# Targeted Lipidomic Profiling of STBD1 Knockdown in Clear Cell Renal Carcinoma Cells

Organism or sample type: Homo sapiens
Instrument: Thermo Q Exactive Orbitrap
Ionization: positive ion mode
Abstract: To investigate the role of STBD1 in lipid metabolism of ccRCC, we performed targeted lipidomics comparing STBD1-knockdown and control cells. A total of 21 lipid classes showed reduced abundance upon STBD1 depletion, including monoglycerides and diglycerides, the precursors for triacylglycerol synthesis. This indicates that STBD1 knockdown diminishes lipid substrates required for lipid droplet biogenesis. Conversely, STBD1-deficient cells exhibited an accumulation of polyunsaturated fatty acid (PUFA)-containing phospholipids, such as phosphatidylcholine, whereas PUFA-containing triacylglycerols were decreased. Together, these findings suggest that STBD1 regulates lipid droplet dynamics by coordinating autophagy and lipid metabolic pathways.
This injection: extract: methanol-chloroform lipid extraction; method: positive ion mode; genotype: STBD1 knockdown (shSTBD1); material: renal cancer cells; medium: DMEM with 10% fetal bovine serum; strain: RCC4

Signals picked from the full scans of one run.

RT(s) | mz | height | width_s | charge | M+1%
390 | 839.481 | 4.1e4 | 15 | - | -
390 | 206.190 | 2.8e4 | 11 | - | -
390 | 228.105 | 2.8e4 | 15 | - | -
392 | 556.530 | 6.6e5 | 8 | 1 | 36
392 | 385.274 | 4.6e5 | 16 | 1 | 28
392 | 498.488 | 8.9e4 | 10 | 1 | 28
392 | 285.242 | 6.0e4 | 16 | - | -
392 | 800.581 | 5.4e4 | 35 | 1 | 64
392 | 233.190 | 3.7e4 | 11 | - | -
392 | 636.496 | 3.4e4 | 15 | - | -
392 | 584.474 | 2.9e4 | 96 | - | -
392 | 388.254 | 2.5e4 | 16 | - | -
392 | 292.227 | 2.4e4 | 15 | - | -
392 | 328.257 | 2.3e4 | 16 | - | -
394 | 339.289 | 6.4e5 | 15 | 1 | 24
394 | 1378.784 | 5.4e5 | 8 | 1 | 77
394 | 632.481 | 5.1e5 | 6 | 1 | 43
394 | 618.465 | 3.0e5 | 6 | 1 | 38
394 | 838.560 | 2.7e5 | 15 | 1 | 54
394 | 492.324 | 2.5e5 | 8 | 1 | 25
394 | 843.515 | 2.3e5 | 18 | 1 | 50
394 | 821.533 | 1.9e5 | 18 | 1 | 46
394 | 865.497 | 1.3e5 | 21 | 1 | 52
394 | 1400.765 | 1.2e5 | 8 | 1 | 96
394 | 553.342 | 1.1e5 | 6 | 1 | 47
394 | 819.288 | 9.8e4 | 6 | - | -
394 | 1338.790 | 7.9e4 | 8 | - | -
394 | 419.235 | 6.9e4 | 6 | - | -
394 | 576.419 | 6.7e4 | 6 | - | -
394 | 1373.829 | 6.5e4 | 6 | - | -
394 | 575.397 | 6.1e4 | 6 | - | -
394 | 711.877 | 6.0e4 | 6 | - | -
394 | 590.434 | 5.4e4 | 8 | - | -
394 | 933.485 | 4.2e4 | 21 | - | -
394 | 1394.757 | 2.9e4 | 7 | - | -
395 | 729.527 | 6.0e4 | 15 | - | -
395 | 828.555 | 3.6e4 | 18 | - | -
399 | 717.555 | 4.9e4 | 8 | - | -
399 | 777.508 | 3.1e4 | 19 | - | -
399 | 414.431 | 2.9e4 | 8 | - | -
400 | 1175.704 | 5.0e5 | 8 | 1 | 70
400 | 520.509 | 2.6e5 | 8 | 1 | 33
400 | 700.573 | 2.2e5 | 8 | 1 | 50
400 | 682.562 | 1.7e5 | 8 | 1 | 52
400 | 1135.712 | 1.3e5 | 8 | 1 | 61
400 | 634.481 | 1.2e5 | 13 | 1 | 45
400 | 862.626 | 7.0e4 | 8 | 1 | 46
400 | 538.520 | 6.5e4 | 8 | 1 | 47
400 | 656.464 | 4.6e4 | 8 | - | -
400 | 582.546 | 3.9e4 | 8 | - | -
400 | 844.615 | 3.8e4 | 7 | - | -
400 | 800.521 | 3.8e4 | 11 | 1 | 65
400 | 473.265 | 3.6e4 | 15 | - | -
400 | 274.092 | 3.5e4 | 13 | - | -
400 | 1265.675 | 3.2e4 | 8 | 1 | 78
402 | 1197.686 | 2.1e5 | 8 | 1 | 72
402 | 608.466 | 1.4e5 | 12 | 1 | 34
402 | 1191.669 | 4.8e4 | 8 | 1 | 55
402 | 630.448 | 4.7e4 | 8 | - | -
402 | 750.565 | 4.3e4 | 10 | 1 | 48
402 | 538.593 | 3.5e4 | 13 | - | -
402 | 1255.647 | 3.1e4 | 7 | - | -
405 | 311.258 | 5.8e4 | 24 | - | -
407 | 803.523 | 1.5e5 | 18 | 1 | 47
407 | 442.354 | 1.4e5 | 8 | 1 | 30
407 | 785.512 | 5.7e4 | 11 | 1 | 60
407 | 702.507 | 5.0e4 | 28 | 1 | 50
407 | 449.361 | 4.6e4 | 11 | - | -
407 | 1022.663 | 4.5e4 | 8 | - | -
407 | 1044.645 | 2.9e4 | 7 | - | -
407 | 878.570 | 2.5e4 | 10 | - | -
408 | 600.557 | 1.0e5 | 7 | 1 | 42
408 | 429.373 | 4.3e4 | 7 | - | -
408 | 622.539 | 3.4e4 | 8 | - | -
410 | 697.526 | 3.0e5 | 10 | 1 | 40
410 | 623.504 | 7.6e4 | 8 | 1 | 46
410 | 615.505 | 3.2e4 | 7 | - | -
410 | 900.560 | 3.1e4 | 8 | 1 | 65
410 | 883.533 | 3.0e4 | 7 | - | -
410 | 905.515 | 2.9e4 | 8 | - | -
410 | 736.492 | 2.5e4 | 13 | - | -
412 | 566.418 | 1.1e5 | 8 | 1 | 37
412 | 834.594 | 7.9e4 | 8 | 1 | 43
412 | 1112.595 | 6.7e4 | 7 | 1 | 63
412 | 765.514 | 5.1e4 | 8 | 1 | 43
412 | 856.576 | 5.1e4 | 8 | 1 | 48
412 | 801.599 | 4.3e4 | 8 | - | -
412 | 588.400 | 2.4e4 | 8 | - | -
413 | 541.567 | 4.3e5 | 8 | 1 | 35
413 | 845.529 | 3.9e4 | 26 | - | -
413 | 431.352 | 3.4e4 | 11 | - | -
413 | 823.547 | 3.1e4 | 18 | 1 | 55
413 | 340.357 | 3.1e4 | 7 | - | -
415 | 778.539 | 1.8e5 | 31 | 1 | 52
415 | 926.576 | 7.3e4 | 8 | 1 | 57
415 | 387.289 | 7.2e4 | 16 | 1 | 31
415 | 366.373 | 5.0e4 | 8 | - | -
415 | 776.579 | 3.6e4 | 31 | 1 | 69
416 | 578.512 | 5.7e5 | 6 | 1 | 39
416 | 649.519 | 1.4e5 | 10 | 1 | 54
416 | 931.531 | 6.4e4 | 8 | 1 | 47
416 | 909.550 | 5.4e4 | 10 | 1 | 59
416 | 953.513 | 3.5e4 | 8 | - | -
416 | 304.300 | 3.4e4 | 8 | - | -
416 | 716.523 | 2.8e4 | 23 | - | -
416 | 804.610 | 2.3e4 | 18 | - | -
418 | 1358.818 | 1.8e5 | 8 | 1 | 93
418 | 1380.799 | 1.2e5 | 6 | 1 | 66
418 | 750.565 | 6.4e4 | 8 | 1 | 52
418 | 831.500 | 3.9e4 | 10 | - | -
418 | 1402.782 | 2.6e4 | 6 | - | -
418 | 610.184 | 2.5e4 | 18 | - | -
420 | 368.352 | 1.8e5 | 8 | 1 | 28
420 | 549.488 | 1.1e5 | 11 | 1 | 43
420 | 337.274 | 5.9e4 | 26 | 1 | 28
420 | 758.447 | 3.5e4 | 10 | - | -
420 | 836.464 | 2.9e4 | 10 | - | -
420 | 853.484 | 2.7e4 | 11 | - | -
420 | 628.500 | 2.4e4 | 19 | - | -
420 | 352.246 | 2.3e4 | 132 | - | -
421 | 700.489 | 4.7e5 | 10 | 1 | 44
421 | 429.089 | 1.7e5 | 10 | 1 | 33
421 | 567.583 | 1.2e5 | 8 | 1 | 43
421 | 768.477 | 1.1e5 | 11 | 1 | 36
421 | 640.516 | 1.0e5 | 8 | 1 | 55
421 | 716.463 | 5.3e4 | 10 | 1 | 44
421 | 808.515 | 4.6e4 | 10 | 1 | 77
421 | 449.114 | 3.2e4 | 11 | - | -
421 | 467.103 | 2.4e4 | 6 | - | -
423 | 504.439 | 6.8e5 | 8 | 1 | 47
423 | 464.447 | 3.8e5 | 8 | 1 | 40
423 | 791.529 | 1.1e5 | 10 | 1 | 35
423 | 860.610 | 8.7e4 | 8 | 1 | 56
423 | 882.591 | 7.7e4 | 8 | 1 | 51
423 | 826.537 | 7.0e4 | 11 | - | -
423 | 739.514 | 5.6e4 | 10 | 1 | 46
423 | 766.538 | 4.8e4 | 16 | 1 | 48
423 | 520.413 | 4.2e4 | 6 | - | -
423 | 826.594 | 2.9e4 | 11 | 1 | 44
424 | 804.554 | 2.2e5 | 19 | 1 | 47
424 | 1155.737 | 1.8e5 | 8 | 1 | 63
424 | 482.457 | 1.4e5 | 8 | - | -
424 | 1177.720 | 1.1e5 | 7 | 1 | 72
424 | 540.535 | 9.3e4 | 8 | 1 | 44
424 | 854.570 | 8.6e4 | 11 | 1 | 58
424 | 483.461 | 7.1e4 | 7 | - | -
424 | 1199.700 | 5.2e4 | 7 | - | -
426 | 599.504 | 3.6e5 | 8 | 1 | 41
426 | 881.516 | 1.3e5 | 8 | 1 | 55
426 | 876.559 | 1.2e5 | 8 | 1 | 46
426 | 859.533 | 1.1e5 | 6 | 1 | 56
426 | 903.498 | 7.8e4 | 6 | - | -
426 | 773.533 | 2.4e4 | 26 | - | -
428 | 575.504 | 2.4e5 | 16 | 1 | 46
428 | 835.533 | 1.0e5 | 16 | 1 | 43
428 | 857.515 | 8.0e4 | 16 | 1 | 42
428 | 338.093 | 6.5e4 | 142 | - | -
428 | 879.497 | 5.8e4 | 15 | - | -
428 | 582.546 | 3.1e4 | 6 | - | -
429 | 801.598 | 8.4e4 | 13 | 1 | 59
429 | 834.529 | 7.8e4 | 15 | - | -
429 | 742.478 | 3.4e4 | 16 | - | -
431 | 700.518 | 1.0e5 | 10 | 1 | 37
431 | 495.525 | 9.8e4 | 6 | - | -
431 | 438.503 | 9.4e4 | 8 | - | -
431 | 792.555 | 7.4e4 | 13 | 1 | 55
431 | 285.206 | 3.6e4 | 26 | - | -
431 | 267.232 | 3.4e4 | 19 | - | -
431 | 363.289 | 3.4e4 | 31 | - | -
431 | 353.305 | 2.7e4 | 10 | - | -
431 | 743.541 | 2.4e4 | 15 | - | -
433 | 907.531 | 6.2e5 | 10 | 1 | 64
433 | 929.513 | 4.0e5 | 10 | 1 | 56
433 | 726.504 | 3.9e5 | 13 | 1 | 43
433 | 512.543 | 2.7e5 | 8 | - | -
433 | 874.557 | 1.5e5 | 10 | 1 | 48
433 | 511.504 | 1.4e5 | 7 | - | -
433 | 997.500 | 1.1e5 | 10 | 1 | 72
433 | 665.512 | 8.9e4 | 6 | 1 | 46
433 | 776.520 | 6.4e4 | 11 | - | -
433 | 987.471 | 5.8e4 | 8 | - | -
433 | 923.499 | 5.4e4 | 8 | 1 | 77
433 | 1065.486 | 5.2e4 | 10 | - | -
433 | 657.651 | 5.1e4 | 8 | - | -
433 | 880.585 | 4.9e4 | 13 | 1 | 54
433 | 246.242 | 4.7e4 | 11 | - | -
433 | 991.484 | 4.2e4 | 8 | - | -
433 | 424.363 | 4.1e4 | 102 | - | -
433 | 414.868 | 4.1e4 | 8 | - | -
433 | 880.500 | 3.5e4 | 15 | - | -
433 | 283.263 | 3.4e4 | 26 | - | -
433 | 291.194 | 3.3e4 | 13 | - | -
433 | 784.463 | 3.2e4 | 18 | - | -
433 | 989.472 | 3.0e4 | 6 | - | -
433 | 453.168 | 2.9e4 | 58 | - | -
433 | 862.482 | 2.9e4 | 18 | - | -
433 | 420.885 | 2.9e4 | 55 | - | -
433 | 439.382 | 2.8e4 | 57 | - | -
433 | 211.169 | 2.6e4 | 21 | - | -
433 | 477.380 | 2.5e4 | 15 | - | -
433 | 307.190 | 2.3e4 | 18 | - | -
434 | 754.537 | 4.0e5 | 10 | 1 | 48
434 | 738.566 | 1.1e5 | 8 | - | -
434 | 794.493 | 1.0e5 | 15 | - | -
434 | 556.511 | 9.8e4 | 8 | 1 | 46
434 | 933.547 | 9.4e4 | 10 | 1 | 48
434 | 734.497 | 8.9e4 | 10 | - | -
434 | 852.557 | 7.4e4 | 18 | - | -
434 | 474.285 | 5.8e4 | 7 | - | -
434 | 454.233 | 5.5e4 | 130 | - | -
434 | 659.513 | 5.0e4 | 10 | - | -
434 | 281.247 | 4.2e4 | 11 | - | -
434 | 990.188 | 4.2e4 | 10 | - | -
434 | 490.462 | 4.2e4 | 7 | - | -
434 | 664.457 | 4.0e4 | 24 | - | -
434 | 269.247 | 3.8e4 | 74 | - | -
434 | 384.334 | 3.6e4 | 13 | - | -
434 | 577.511 | 3.5e4 | 15 | - | -
434 | 280.235 | 2.9e4 | 53 | - | -
434 | 243.123 | 2.9e4 | 16 | - | -
434 | 523.473 | 2.7e4 | 10 | - | -
434 | 272.258 | 2.6e4 | 15 | - | -
434 | 791.809 | 2.6e4 | 10 | - | -
434 | 252.232 | 2.5e4 | 15 | - | -
434 | 217.195 | 2.5e4 | 13 | - | -
436 | 698.499 | 4.2e5 | 8 | 1 | 46
436 | 651.535 | 2.7e5 | 8 | 1 | 35
436 | 782.593 | 1.9e5 | 6 | 1 | 48
436 | 703.454 | 1.8e5 | 5 | 1 | 45
436 | 681.472 | 1.8e5 | 8 | 1 | 55
436 | 768.578 | 1.7e5 | 6 | - | -
436 | 547.400 | 1.2e5 | 6 | - | -
436 | 739.525 | 1.1e5 | 6 | - | -
436 | 528.498 | 6.9e4 | 6 | - | -
436 | 355.284 | 6.2e4 | 84 | - | -
436 | 719.429 | 5.6e4 | 6 | - | -
436 | 929.594 | 5.1e4 | 8 | - | -
436 | 239.149 | 4.6e4 | 82 | - | -
436 | 912.569 | 4.2e4 | 8 | - | -
436 | 325.274 | 4.2e4 | 18 | - | -
436 | 955.529 | 4.0e4 | 10 | - | -
436 | 389.493 | 4.0e4 | 10 | - | -
436 | 712.515 | 3.5e4 | 8 | - | -
436 | 711.498 | 3.3e4 | 13 | - | -
436 | 221.153 | 2.9e4 | 19 | - | -
436 | 483.409 | 2.8e4 | 29 | - | -
436 | 262.180 | 2.6e4 | 16 | - | -
438 | 677.559 | 5.5e5 | 8 | 1 | 41
438 | 672.541 | 2.4e5 | 8 | 1 | 42
438 | 654.530 | 1.5e5 | 6 | 1 | 65
438 | 699.541 | 1.3e5 | 10 | 1 | 36
438 | 725.511 | 6.7e4 | 6 | - | -
438 | 967.673 | 3.4e4 | 8 | 2 | 108
438 | 767.530 | 2.8e4 | 8 | - | -
438 | 245.138 | 2.3e4 | 55 | - | -
439 | 762.508 | 4.9e4 | 15 | - | -
439 | 716.522 | 2.8e4 | 21 | - | -
441 | 858.483 | 3.5e5 | 8 | 1 | 68
441 | 928.558 | 1.1e5 | 8 | 1 | 67
441 | 942.577 | 1.0e5 | 8 | 1 | 74
441 | 899.509 | 9.2e4 | 7 | 1 | 49
441 | 707.383 | 6.9e4 | 8 | - | -
441 | 573.310 | 6.3e4 | 8 | 1 | 35
441 | 863.439 | 6.3e4 | 7 | 1 | 58
441 | 1159.686 | 4.7e4 | 7 | - | -
441 | 914.544 | 3.8e4 | 7 | 1 | 85
441 | 886.503 | 3.1e4 | 7 | - | -
441 | 1139.760 | 2.7e4 | 7 | - | -
442 | 601.520 | 2.1e5 | 11 | 1 | 44
442 | 613.625 | 9.0e4 | 7 | 1 | 46
442 | 905.514 | 5.9e4 | 10 | 1 | 45
442 | 861.549 | 5.4e4 | 19 | 1 | 61
442 | 464.519 | 2.7e4 | 7 | - | -
444 | 538.520 | 7.6e4 | 10 | 1 | 45
444 | 883.531 | 7.2e4 | 11 | - | -
446 | 810.529 | 5.1e4 | 11 | 1 | 61
446 | 733.549 | 3.8e4 | 18 | - | -
446 | 662.476 | 3.5e4 | 10 | - | -
446 | 945.661 | 3.1e4 | 13 | 2 | 112
447 | 680.546 | 7.7e4 | 8 | 1 | 44
447 | 738.647 | 2.7e4 | 10 | 1 | 48
447 | 599.504 | 2.5e4 | 6 | - | -
447 | 422.303 | 2.5e4 | 32 | - | -
449 | 720.539 | 3.8e5 | 7 | 1 | 44
449 | 711.541 | 2.5e5 | 8 | 1 | 41
449 | 698.557 | 1.3e5 | 8 | 1 | 34
449 | 856.586 | 9.2e4 | 18 | 1 | 61
449 | 496.509 | 8.6e4 | 8 | 1 | 40
449 | 760.514 | 6.0e4 | 19 | 1 | 55
449 | 985.634 | 4.3e4 | 8 | - | -
449 | 870.591 | 3.7e4 | 5 | - | -
449 | 769.501 | 3.2e4 | 14 | 1 | 38
449 | 482.530 | 2.4e4 | 7 | - | -
450 | 625.520 | 4.0e5 | 10 | 1 | 42
450 | 907.531 | 1.3e5 | 7 | 1 | 53
450 | 885.550 | 1.2e5 | 8 | 1 | 55
450 | 902.576 | 1.1e5 | 8 | 1 | 52
450 | 929.514 | 7.4e4 | 8 | 1 | 65
450 | 569.542 | 5.1e4 | 7 | - | -
450 | 809.684 | 4.0e4 | 7 | - | -
450 | 868.522 | 2.6e4 | 7 | - | -
452 | 852.559 | 2.5e5 | 8 | 1 | 47
452 | 830.575 | 2.3e5 | 10 | 1 | 48
452 | 874.541 | 1.7e5 | 8 | 1 | 48
452 | 847.604 | 1.5e5 | 8 | 1 | 72
452 | 942.529 | 5.4e4 | 5 | 1 | 42
452 | 681.364 | 4.0e4 | 10 | 1 | 61
452 | 923.647 | 3.2e4 | 13 | 2 | 99
452 | 850.252 | 3.1e4 | 7 | 1 | 68
452 | 840.578 | 2.9e4 | 11 | - | -
452 | 538.593 | 2.8e4 | 7 | - | -
452 | 342.309 | 2.7e4 | 21 | - | -
452 | 698.391 | 2.5e4 | 10 | - | -
454 | 878.574 | 6.4e4 | 11 | 1 | 57
454 | 563.504 | 5.0e4 | 10 | - | -
454 | 884.535 | 3.4e4 | 8 | - | -
454 | 650.570 | 2.5e4 | 6 | - | -
455 | 628.588 | 1.0e5 | 10 | 1 | 44
455 | 688.493 | 4.1e4 | 21 | 1 | 50
455 | 894.602 | 3.8e4 | 10 | 3 | 83
455 | 782.493 | 3.1e4 | 21 | - | -
455 | 662.512 | 2.8e4 | 8 | - | -
455 | 1249.742 | 2.4e4 | 10 | 1 | 57
457 | 692.523 | 6.8e5 | 13 | 1 | 42
457 | 1340.901 | 7.1e4 | 8 | 2 | 200
457 | 715.511 | 5.2e4 | 29 | - | -
457 | 367.321 | 2.8e4 | 24 | - | -
458 | 802.536 | 6.6e5 | 11 | 1 | 50
458 | 870.523 | 1.1e5 | 11 | 1 | 84
458 | 525.499 | 8.9e4 | 6 | 1 | 23
458 | 738.508 | 6.8e4 | 8 | - | -
458 | 793.497 | 6.4e4 | 16 | - | -
458 | 901.634 | 4.8e4 | 9 | 2 | 73
458 | 860.495 | 4.8e4 | 6 | 1 | 60
458 | 938.512 | 2.6e4 | 6 | - | -
458 | 867.512 | 2.4e4 | 13 | - | -
460 | 627.535 | 5.4e5 | 9 | 1 | 40
460 | 313.274 | 3.7e5 | 18 | 1 | 20
460 | 904.591 | 2.0e5 | 9 | 1 | 52
460 | 909.546 | 1.9e5 | 9 | 1 | 52
460 | 887.564 | 1.4e5 | 9 | 1 | 58
460 | 589.519 | 1.2e5 | 11 | 1 | 41
460 | 771.515 | 1.1e5 | 23 | 1 | 45
460 | 613.519 | 1.0e5 | 8 | - | -
460 | 818.510 | 9.6e4 | 9 | - | -
460 | 818.569 | 9.1e4 | 14 | 1 | 58
460 | 882.600 | 7.0e4 | 19 | 1 | 76
460 | 385.273 | 6.0e4 | 19 | - | -
460 | 736.585 | 4.8e4 | 13 | 1 | 58
460 | 890.576 | 4.5e4 | 6 | - | -
460 | 724.631 | 4.3e4 | 6 | - | -
460 | 766.562 | 4.3e4 | 11 | 1 | 57
460 | 849.549 | 3.8e4 | 9 | - | -
460 | 394.353 | 3.7e4 | 37 | - | -
462 | 1215.769 | 9.9e4 | 8 | 1 | 76
462 | 931.528 | 9.3e4 | 11 | 1 | 51
462 | 1406.813 | 6.0e4 | 6 | 1 | 98
462 | 880.122 | 4.3e4 | 21 | 2 | 93
462 | 805.544 | 4.3e4 | 9 | - | -
462 | 720.496 | 2.8e4 | 9 | - | -
462 | 253.180 | 2.6e4 | 31 | - | -
462 | 258.279 | 2.4e4 | 22 | - | -
462 | 536.166 | 2.3e4 | 39 | - | -
463 | 740.547 | 3.9e5 | 6 | - | -
463 | 712.515 | 3.3e5 | 8 | 1 | 35
463 | 741.551 | 3.1e5 | 6 | - | -
463 | 726.532 | 2.9e5 | 6 | 1 | 62
463 | 810.529 | 1.6e5 | 11 | - | -
463 | 547.400 | 1.1e5 | 6 | - | -
463 | 1384.834 | 1.0e5 | 8 | 1 | 69
463 | 639.535 | 8.4e4 | 8 | - | -
463 | 823.581 | 8.3e4 | 8 | 1 | 53
463 | 1065.703 | 5.5e4 | 7 | - | -
463 | 719.571 | 3.9e4 | 13 | - | -
463 | 229.143 | 3.6e4 | 52 | - | -
463 | 832.510 | 3.4e4 | 10 | - | -
463 | 388.254 | 2.8e4 | 27 | - | -
463 | 330.336 | 2.5e4 | 24 | - | -
463 | 281.211 | 2.3e4 | 16 | - | -
465 | 584.562 | 5.7e5 | 8 | 1 | 46
465 | 703.454 | 3.0e5 | 8 | 1 | 52
465 | 664.528 | 2.9e5 | 16 | 1 | 38
465 | 696.539 | 2.7e5 | 7 | 1 | 39
465 | 719.428 | 1.5e5 | 6 | - | -
465 | 1087.686 | 1.4e5 | 7 | 1 | 51
465 | 777.537 | 1.4e5 | 8 | - | -
465 | 809.578 | 1.0e5 | 11 | - | -
465 | 845.529 | 9.6e4 | 10 | - | -
465 | 674.557 | 9.3e4 | 7 | - | -
465 | 396.420 | 7.7e4 | 8 | - | -
465 | 640.538 | 6.3e4 | 7 | - | -
465 | 795.512 | 4.6e4 | 18 | - | -
465 | 916.591 | 3.9e4 | 7 | - | -
465 | 921.546 | 3.7e4 | 6 | - | -
465 | 764.522 | 3.6e4 | 8 | - | -
465 | 536.577 | 3.2e4 | 6 | - | -
465 | 249.185 | 2.9e4 | 71 | - | -
465 | 208.133 | 2.5e4 | 37 | - | -
466 | 819.513 | 1.5e5 | 15 | 1 | 54
466 | 1231.764 | 1.5e5 | 6 | 1 | 67
